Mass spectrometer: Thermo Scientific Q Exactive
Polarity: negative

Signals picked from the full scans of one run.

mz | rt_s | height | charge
256.996 | 511 | 6.7e4 | -
280.957 | 511 | 4.7e4 | -
240.964 | 511 | 4.3e4 | -
322.968 | 511 | 4.0e4 | -
152.996 | 513 | 4.5e5 | -
162.960 | 513 | 1.7e5 | -
188.939 | 513 | 9.0e4 | -
294.904 | 513 | 5.1e4 | -
286.974 | 513 | 4.5e4 | -
160.062 | 515 | 1.2e5 | -
283.023 | 517 | 5.9e4 | -
331.029 | 517 | 4.4e4 | -
225.064 | 518 | 3.3e5 | -
72.009 | 518 | 1.3e5 | -
307.068 | 518 | 1.2e5 | -
114.020 | 518 | 1.1e5 | -
205.072 | 518 | 4.1e4 | -
261.041 | 520 | 2.0e5 | -
253.033 | 520 | 1.8e5 | -
429.154 | 520 | 8.7e4 | -
208.935 | 520 | 8.6e4 | -
164.102 | 520 | 7.1e4 | -
159.093 | 520 | 6.5e4 | -
130.066 | 520 | 5.9e4 | -
159.103 | 520 | 5.8e4 | -
239.060 | 520 | 5.6e4 | -
168.030 | 520 | 5.6e4 | -
100.004 | 520 | 5.4e4 | -
448.102 | 520 | 5.1e4 | -
142.066 | 521 | 3.4e5 | -
134.047 | 521 | 3.3e5 | -
119.050 | 521 | 3.2e5 | -
116.929 | 521 | 2.8e5 | -
165.142 | 521 | 2.3e5 | -
141.070 | 521 | 1.7e5 | -
204.080 | 521 | 1.5e5 | -
280.050 | 521 | 1.4e5 | -
391.125 | 521 | 1.0e5 | -
385.070 | 521 | 9.4e4 | -
232.069 | 521 | 8.4e4 | -
